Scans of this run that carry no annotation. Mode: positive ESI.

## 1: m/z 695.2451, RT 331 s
243.0961	3
337.1022	10
353.0983	86
354.1007	22
365.1344	100
366.1351	22
367.1304	6

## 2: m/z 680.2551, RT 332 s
337.1016	40
338.1050	7
353.0976	100
354.1012	11
365.1345	87
366.1382	19

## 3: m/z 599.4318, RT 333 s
163.0714	18
165.0549	6
251.1229	6
261.1033	17
267.0850	6
267.1611	6
281.0733	6
337.0974	21
339.1471	9
353.0992	12
359.1789	7
365.1342	100
448.5231	6
481.0608	6

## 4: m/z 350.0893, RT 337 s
105.0288	23
121.0240	21
139.0213	5
149.0566	100
150.0605	11
157.0459	4
165.0502	99
166.0562	8
167.0599	4
209.0708	4
255.2722	3
263.0252	4
277.1386	4
299.0541	3

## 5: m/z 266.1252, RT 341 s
89.0202	27
99.0025	57
128.9838	15
140.0000	14
149.0456	11
162.9892	14
167.0561	12
180.9973	22
183.0334	17
201.0395	35
208.9919	18
219.0518	67
237.0605	100
241.0580	10

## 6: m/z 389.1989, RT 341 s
140.0031	31
149.0047	17
154.0005	33
201.0389	18
219.0523	54
237.0621	96
247.0478	20
265.0604	35
269.1308	38
303.1064	21
306.9988	18
321.1213	100
331.1065	17
363.0594	30

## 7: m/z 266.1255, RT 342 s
89.0179	100
99.0039	43
117.0154	23
149.0479	14
162.9867	24
165.0065	14
165.0382	12
201.0414	11
208.9969	20
219.0461	36
223.0419	11
237.0620	61
241.0618	17
247.0496	11

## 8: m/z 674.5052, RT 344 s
133.0912	12
149.0552	31
163.0702	47
175.0942	11
177.1084	17
195.1219	11
253.1592	35
337.1024	55
358.0534	10
359.1443	28
360.1451	24
361.2010	10
365.1336	100
366.1320	16

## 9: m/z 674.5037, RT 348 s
89.0538	11
117.0877	17
163.0714	57
171.1013	11
175.1303	37
233.1715	16
253.1509	11
337.1013	43
343.1586	10
359.1427	35
365.1325	100
639.4633	11
657.4846	15
674.5093	12

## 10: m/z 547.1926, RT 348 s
233.0759	19
261.1131	3
337.1030	100
338.1046	23
339.1013	3

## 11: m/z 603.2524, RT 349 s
131.0814	3
139.1072	3
156.1103	3
235.1680	3
261.1075	21
262.1128	5
337.1028	28
338.1114	7
365.1347	100
366.1370	17
367.1335	3
491.0193	3

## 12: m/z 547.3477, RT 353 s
233.0753	14
307.0894	4
337.1017	100
338.1029	13
545.3530	4

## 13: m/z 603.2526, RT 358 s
83.0850	3
125.0900	5
133.0811	4
171.0732	3
227.1244	11
261.1079	40
262.1074	7
305.1839	3
337.1032	14
365.1328	100
366.1343	30
367.1573	3
397.2213	5
446.2350	4

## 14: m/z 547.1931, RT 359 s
233.0748	11
261.1047	3
337.1003	100
338.1081	25
431.2772	5
545.3561	4

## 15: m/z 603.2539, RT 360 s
125.0916	6
133.0801	5
171.0982	6
227.1234	8
261.1072	66
262.1094	13
291.1873	5
337.1024	10
338.0964	6
345.0624	5
365.0992	9
365.1363	100
366.1367	26
367.1325	6

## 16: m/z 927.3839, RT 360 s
145.1026	3
209.1303	3
287.1795	4
337.1018	4
365.2048	5
426.2335	2
748.3469	4
807.3425	2
867.3666	10
868.3654	5
869.3659	4
923.0105	11
923.9998	4
927.3843	100

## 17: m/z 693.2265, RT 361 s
149.0545	5
337.1030	100
338.1020	15
365.1331	14
366.1318	4
379.1126	20
381.1246	3
545.2365	3

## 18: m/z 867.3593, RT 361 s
258.1336	6
305.1831	7
337.1091	5
510.3345	5
575.1010	5
576.7008	7
583.1884	5
647.2020	5
748.3053	6
748.4318	6
807.3443	21
808.3302	8
809.3774	5
867.3636	100

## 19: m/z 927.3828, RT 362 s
306.1972	2
324.2014	2
337.1061	1
365.2024	1
366.2112	3
426.2379	2
486.2476	5
807.3320	2
867.3608	11
868.3723	7
869.3741	2
923.0128	4
924.0103	3
927.3832	100

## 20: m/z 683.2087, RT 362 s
149.0549	4
217.0441	31
218.0453	3
335.2200	5
337.1022	100
337.2259	4
338.1060	20
339.1129	3
365.0961	4
365.1331	24
366.0970	3
366.1358	18
369.0923	19
370.0988	6

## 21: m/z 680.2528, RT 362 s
149.0570	8
217.0462	19
335.2153	3
337.1028	100
338.1057	11
365.0999	35
365.1332	99
366.1360	22
369.0925	10

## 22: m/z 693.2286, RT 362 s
149.0559	7
213.0993	3
217.0462	6
337.1007	100
338.1118	19
339.1115	4
355.2832	4
365.1302	12
379.1122	21
381.1285	7
691.3200	4

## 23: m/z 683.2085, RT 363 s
217.0445	33
218.0501	4
335.2121	4
337.1021	100
337.2349	5
338.1047	34
339.1108	6
365.1329	39
366.0994	13
366.1350	26
367.1444	6
369.0931	22
370.0996	6
437.1909	5

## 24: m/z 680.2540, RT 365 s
337.1022	49
338.1040	9
365.1342	100
366.1374	18
367.1451	3

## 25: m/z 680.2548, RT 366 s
337.1015	51
338.1077	10
365.1331	100
366.1363	23
367.1388	3

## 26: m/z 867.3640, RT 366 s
123.0756	8
155.0783	8
337.0990	6
364.1781	10
432.9854	7
437.1900	16
445.2629	9
453.1881	72
454.1896	28
519.2943	9
736.5430	7
807.3373	15
808.3423	12
867.3627	100

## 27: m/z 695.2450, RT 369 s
335.2176	4
337.1023	30
338.1074	6
381.1288	100
382.1337	29
383.1348	4

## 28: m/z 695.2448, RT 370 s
337.1018	28
338.1072	6
381.1283	100
382.1324	21
383.1309	3

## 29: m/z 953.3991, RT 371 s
103.0462	6
133.0708	6
311.1111	7
325.1147	5
381.1289	12
445.1859	5
511.2671	7
512.2697	5
641.3116	5
770.8069	5
813.4218	6
893.3840	6
894.3902	5
953.3937	100

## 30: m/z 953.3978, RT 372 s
106.0699	6
311.1226	8
381.1270	11
391.2153	6
434.2357	7
494.7628	6
512.2692	11
571.2634	6
641.2635	7
763.2957	8
771.2784	6
893.3793	10
894.4003	7
953.4033	100

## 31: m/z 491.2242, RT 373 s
92.0521	9
165.0850	9
209.1493	11
219.0831	8
261.1058	12
273.0905	9
335.1792	9
341.0796	8
369.1876	26
375.1353	14
376.1401	8
377.1391	9
489.2844	8
491.2271	100

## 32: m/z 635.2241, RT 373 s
145.0791	4
261.1068	4
318.2961	13
321.1077	100
321.2126	6
322.1130	18
337.0991	32
338.1083	9
365.1249	6
369.0495	4
369.1943	6
372.2524	5
619.2144	4
633.4081	4

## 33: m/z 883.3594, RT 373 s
117.0649	9
165.0856	10
207.1191	10
311.1263	18
318.2998	12
337.1013	10
353.2175	12
365.1340	10
435.2677	9
523.2344	9
599.2690	11
699.2258	9
824.3379	11
883.3554	100

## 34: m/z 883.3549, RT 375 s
185.1389	11
211.1064	8
229.1236	10
289.1707	11
337.1053	10
381.2001	12
382.2180	12
464.1624	10
495.2205	9
527.2702	11
562.3624	8
564.0915	8
823.3134	13
883.3525	100

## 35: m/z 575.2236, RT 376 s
164.9171	4
227.1232	7
233.0758	7
261.1075	54
262.1065	5
337.1027	100
338.1076	16
339.1074	6
363.1209	4
365.1328	44
366.1342	16

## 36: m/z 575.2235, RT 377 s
261.1061	53
262.1091	9
337.1022	100
338.1083	22
365.1321	26
366.1383	6
573.3757	4

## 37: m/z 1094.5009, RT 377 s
337.0988	66
417.2373	88
477.2648	45
537.2800	100
538.2850	68
597.3091	72
598.3065	68
657.3237	96
658.3300	37
717.3392	81
897.4022	46
957.4313	48
1017.4363	42
1094.4995	73

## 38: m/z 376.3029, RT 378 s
105.0293	100
119.0421	4
121.0265	53
137.0626	4
149.0548	56
150.0568	14
163.0704	17
179.0675	25
201.1480	4
215.0201	10
231.0162	4
264.2612	4
310.2721	5
358.3061	4

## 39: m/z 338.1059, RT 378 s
105.0300	37
105.0529	20
105.0665	18
119.0852	22
122.0997	17
149.0567	53
160.9873	23
165.9803	17
186.9925	20
197.0029	25
201.0012	32
215.0170	17
272.1958	19
338.1071	100

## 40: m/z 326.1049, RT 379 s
105.0291	77
106.0322	6
149.0559	100
150.0594	9
199.0429	12
225.0570	11
269.0817	3
303.0697	6

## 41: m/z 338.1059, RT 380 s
105.0299	100
108.0353	46
164.9819	30
176.9959	42
182.1163	47
219.0118	39
220.9852	31
227.1425	48
259.1661	38
285.0732	43

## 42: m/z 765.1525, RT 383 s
337.0994	4
451.0342	32
452.0391	6
469.0442	100
470.0499	22
471.0503	6

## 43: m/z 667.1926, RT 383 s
337.1031	18
351.1150	20
352.1110	3
353.0754	100
354.0791	12
355.0775	12
355.2166	6
373.2257	23
391.2349	11
665.4368	5

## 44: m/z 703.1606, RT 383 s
149.0562	5
163.0700	5
177.1089	4
197.0049	4
285.0616	4
371.0778	4
389.0446	29
389.1900	4
390.0502	4
391.0408	10
407.0546	100
408.0569	19
409.0515	36
410.0603	4

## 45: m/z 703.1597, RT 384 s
133.0837	5
149.0558	9
285.0611	7
371.0813	4
389.0447	36
390.0484	6
391.0390	8
407.0554	100
408.0593	21
409.0528	27
425.0713	4

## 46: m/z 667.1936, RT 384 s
149.0542	4
337.1011	58
338.1069	12
351.1197	19
352.1256	5
353.0760	100
354.0784	18
355.0775	13
355.2113	4
356.2134	4
373.2245	26
374.2322	3
391.2408	14
665.4468	16

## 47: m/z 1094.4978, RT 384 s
337.1059	95
537.2812	55
597.3040	65
598.3187	43
657.3249	100
658.3342	59
717.3345	53
779.2419	33
779.3699	34
837.4016	54
897.4305	43
958.4205	37
1017.4844	41
1094.5033	97

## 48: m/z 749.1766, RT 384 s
149.0588	19
329.0786	16
330.1011	8
337.1011	11
355.0987	49
356.1028	20
357.1007	7
435.0601	53
436.0610	22
437.0573	25
453.0678	100
454.0732	12
455.0661	15
542.2376	7

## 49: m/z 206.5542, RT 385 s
77.0316	24
81.0275	15
98.9502	16
105.0305	93
107.0369	17
108.0853	16
128.9625	18
149.0735	20
160.9852	40
167.0819	19
178.9969	72
197.0082	100
199.0386	16
202.0095	35

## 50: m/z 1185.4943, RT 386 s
338.1023	6
347.1848	4
520.2991	4
621.3268	4
624.3259	4
684.3309	6
717.3073	4
745.3635	5
864.4082	5
985.4540	4
1044.4543	6
1126.4845	4
1182.5293	6
1185.4941	100

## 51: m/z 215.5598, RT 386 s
94.9698	4
105.0301	100
105.0673	5
106.0350	5
160.9875	45
161.9871	4
178.9987	22
194.9793	5
196.9859	4
197.0087	40
197.1261	3
202.0104	7

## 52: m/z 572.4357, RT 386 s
133.0818	6
149.0557	24
150.0572	8
165.0850	3
177.1099	5
261.1054	42
337.1019	100
338.1091	9

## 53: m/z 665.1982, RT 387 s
149.0564	5
334.0925	5
337.1019	100
338.1053	15
351.0855	4
351.1151	4
353.0789	33
354.0789	5
373.2289	4

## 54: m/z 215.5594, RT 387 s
105.0292	100
105.0778	5
147.9779	6
160.9876	39
165.9892	8
178.9970	55
180.0018	6
180.9962	10
183.9991	16
197.0087	78
198.0138	10
202.0113	30

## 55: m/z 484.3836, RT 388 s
105.0288	44
149.0558	100
150.0586	8
303.0693	6
326.1034	22
327.1059	11
329.0865	11
330.0840	5
355.1010	22
356.1020	8
357.2454	6
459.1257	48
460.1263	16
461.1279	15

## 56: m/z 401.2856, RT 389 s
105.0255	3
106.0347	4
109.0572	2
111.0808	2
123.0331	2
149.0557	7
173.0706	2
197.0072	2
197.0378	2
215.0179	13
249.0388	2
267.0517	2
338.2036	2
401.2854	100

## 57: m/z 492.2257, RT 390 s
105.0301	11
106.0306	5
149.0574	43
273.0756	4
285.0620	4
334.0942	100
334.1520	3
335.0984	10
335.1684	4
371.0793	9
475.1052	12
489.2827	4
489.3377	49
490.3425	23

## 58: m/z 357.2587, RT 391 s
105.0302	41
136.1185	4
149.0574	17
155.0206	4
163.0717	34
203.0988	4
215.0227	5
219.1051	6
247.1678	6
265.0941	6
300.1829	5
301.2215	4
339.2352	7
357.2544	100

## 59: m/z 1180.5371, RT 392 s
337.1020	89
353.0962	31
443.2600	33
503.2746	54
683.3409	71
684.3329	39
743.3687	60
744.3738	39
803.3866	33
863.4059	36
924.4229	37
983.4456	51
1103.5029	33
1180.5361	100

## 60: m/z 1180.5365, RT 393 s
337.1064	100
444.2665	51
563.3067	45
564.3109	57
623.3198	71
683.3427	76
701.3455	42
743.3679	48
744.3744	48
803.3848	54
804.3938	54
923.4259	58
1103.4807	57
1180.5494	52

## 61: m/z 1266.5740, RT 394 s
133.0862	18
183.1200	18
337.0977	26
365.1309	18
469.2873	17
504.7747	18
709.3580	60
769.3704	38
770.3849	31
829.3933	41
889.4536	21
1069.4663	24
1129.5049	27
1266.5731	100

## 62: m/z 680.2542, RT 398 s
337.1010	47
338.1065	9
351.1185	9
365.1329	100
366.1390	26

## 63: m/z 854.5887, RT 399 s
133.0815	8
140.1180	4
149.0824	5
277.1508	4
277.2145	6
303.1476	5
337.1042	7
365.1341	5
368.1833	6
368.2657	5
527.2733	5
535.8661	5
665.3049	5
854.5861	100

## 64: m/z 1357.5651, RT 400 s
337.1024	6
351.1167	4
735.3781	2
736.3910	4
855.4160	3
857.4164	5
916.4339	2
1297.5370	3
1352.5548	3
1352.6212	3
1353.6176	9
1354.6521	3
1355.6235	5
1357.5636	100

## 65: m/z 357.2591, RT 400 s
91.0468	13
98.9700	7
105.0286	100
108.0509	8
109.0965	7
139.0788	7
149.0563	22
152.0704	9
163.0711	41
177.0910	12
200.0929	8
201.0921	7
271.1632	8
357.2580	54

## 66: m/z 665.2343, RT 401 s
337.1021	67
338.1050	13
345.1767	15
351.1180	100
352.1229	21

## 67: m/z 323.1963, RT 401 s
98.9800	5
108.9996	34
136.9957	100
155.0068	10

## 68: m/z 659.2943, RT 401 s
149.0557	17
163.0720	5
289.1159	8
323.1989	4
335.1225	4
337.1015	11
345.1788	100
346.1822	15
351.1169	7

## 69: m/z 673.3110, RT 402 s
89.0546	3
133.0827	4
149.0553	14
163.0700	12
289.1122	10
329.1313	3
345.1779	100
346.1815	21
347.1835	4
351.1186	19
352.1227	4

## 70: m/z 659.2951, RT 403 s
119.0469	4
149.0571	22
163.0705	20
289.1136	5
323.1967	4
331.1872	8
335.1204	4
337.1048	13
338.1065	3
345.1779	100
346.1806	11
351.1163	12
539.1837	4

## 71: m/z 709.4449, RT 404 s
89.0548	22
117.0839	22
131.0661	20
133.0831	76
175.0908	24
177.1083	78
221.1357	32
247.2019	33
265.1621	22
283.1714	32
291.2308	43
309.1876	21
337.1046	64
365.1333	100

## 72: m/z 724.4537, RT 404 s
89.0533	35
133.0806	79
146.0907	26
177.1089	100
221.1342	45
247.2032	31
283.1700	31
291.2278	69
309.1880	26
351.1216	72
352.1246	40
409.1237	61
451.2242	33
512.2249	36

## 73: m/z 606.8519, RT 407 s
89.0747	17
121.0864	14
133.1118	100
165.1236	15
166.1246	15
175.1316	18
177.1483	60
221.1839	26
247.2571	37
283.2371	18
291.2932	49
337.1753	13
407.2932	21
451.3293	18

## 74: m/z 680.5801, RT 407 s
133.1121	13
165.1230	4
175.1292	8
177.1482	15
221.1849	5
247.2557	4
291.2932	8
337.1775	52
338.1816	14
365.2155	100
366.2200	27
367.2248	4
451.3297	4
680.5827	4

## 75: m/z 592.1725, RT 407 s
89.0744	20
121.0879	25
133.1118	100
165.1235	18
166.1236	22
175.1325	19
177.1482	72
209.1595	19
221.1852	38
247.2581	41
291.2937	51
307.1613	17
407.2963	18
451.3278	31

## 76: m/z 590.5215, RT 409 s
89.0757	20
121.0884	19
133.1117	92
165.1239	18
166.1238	19
175.1308	19
177.1481	71
188.1429	19
221.1843	29
247.2581	31
291.2945	62
307.1605	100
451.3274	20
588.5378	19

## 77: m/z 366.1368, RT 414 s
105.0303	100
107.0385	12
135.0425	9
163.0717	23
200.9982	9
218.0968	10
219.0079	11
240.0356	9
269.0735	11
277.1125	10
293.1240	8
317.1978	10
325.0791	12
366.1364	71

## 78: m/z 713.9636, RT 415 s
89.0553	15
133.0822	100
165.0899	14
175.0924	24
177.1094	76
209.1134	18
221.1359	44
247.2028	28
265.1606	23
273.2178	15
291.2290	73
309.1861	19
317.2461	18
335.2567	22

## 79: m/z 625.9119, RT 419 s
89.0555	24
121.0608	21
133.0823	100
165.0879	21
175.0943	21
177.1089	92
209.1169	18
221.1357	23
247.2017	49
283.1724	23
291.2293	65
292.2357	15
592.3457	28
592.8490	14

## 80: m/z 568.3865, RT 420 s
89.0548	9
121.0612	10
133.0824	39
149.0561	100
150.0585	8
165.0872	12
177.1087	32
193.0830	42
221.1351	9
247.2021	23
283.1729	7
291.2296	36
341.0995	12
451.2299	8

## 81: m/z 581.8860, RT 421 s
121.0599	34
131.0660	20
133.0818	100
165.0873	30
175.0931	18
177.1095	63
191.1058	15
209.1133	22
221.1351	25
247.2036	47
248.2064	18
265.1625	16
291.2304	76
292.2325	22

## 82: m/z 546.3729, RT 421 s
89.0557	30
121.0595	29
133.0824	100
149.0563	33
163.0721	85
165.0872	35
177.1086	96
209.1138	22
221.1357	31
247.2033	64
283.1734	17
291.2287	86
292.2316	26
451.2292	25

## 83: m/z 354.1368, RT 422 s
105.0291	100
106.0319	6
163.0727	51
164.0755	9
199.0407	11
239.0747	6
281.1000	4
303.0693	11
304.0699	3
325.0904	6
326.0958	3
343.1011	12
344.1168	3

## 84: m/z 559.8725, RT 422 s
87.0396	19
89.0555	35
121.0600	53
131.0682	19
133.0816	100
147.0801	26
165.0883	43
177.1087	69
209.1126	19
221.1317	23
247.2047	37
291.2314	76
292.2354	21
386.0928	33

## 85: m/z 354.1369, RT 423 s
105.0290	100
106.0323	9
163.0722	45
181.0323	4
199.0420	14
303.0690	7
325.0908	4
343.0999	7
344.1006	3

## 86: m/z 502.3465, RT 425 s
89.0551	21
121.0628	49
133.0821	100
147.0754	20
149.0937	24
163.0731	52
165.0878	30
166.0881	16
177.1078	36
247.2027	38
273.2179	17
291.2330	55
451.2276	21
487.1532	28

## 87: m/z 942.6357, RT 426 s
89.0550	7
131.0673	9
133.0819	45
175.0931	13
177.1087	24
219.1199	7
221.1349	13
247.2023	18
291.2297	36
333.2423	7
335.2544	10
925.6005	12
926.6063	9
942.6350	100

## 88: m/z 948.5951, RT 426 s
117.0885	4
133.0813	3
163.0733	3
176.0943	3
178.1115	2
219.1122	2
291.2262	3
427.3453	2
651.3146	2
705.7919	3
944.6430	6
945.6200	3
946.5446	3
948.5952	100

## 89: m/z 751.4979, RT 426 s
133.0831	26
163.0721	8
165.0894	8
175.0921	9
177.1078	24
221.1359	10
305.2488	13
365.1306	13
411.1275	100
412.1280	24
413.1270	10
742.9797	7
749.5026	28
751.5015	23

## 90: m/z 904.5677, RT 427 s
115.0694	5
133.0822	2
347.2414	2
365.1300	3
392.1819	2
567.2911	2
602.2562	2
662.2710	2
662.7805	2
883.5752	3
900.5450	2
900.6101	3
901.5974	2
904.5687	100

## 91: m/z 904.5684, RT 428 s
115.0705	4
131.0640	2
133.0810	3
175.1306	2
292.2292	2
365.1357	6
413.2314	2
632.2681	3
632.7646	2
692.2846	2
722.7933	2
753.3340	2
900.6108	6
904.5701	100

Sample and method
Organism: Homo sapiens
Mass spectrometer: maXis
Study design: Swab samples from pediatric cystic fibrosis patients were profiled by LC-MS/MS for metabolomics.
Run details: clinical group: pediatric cystic fibrosis; method: maXis LC-MS/MS
Project: Pediatric CF samples
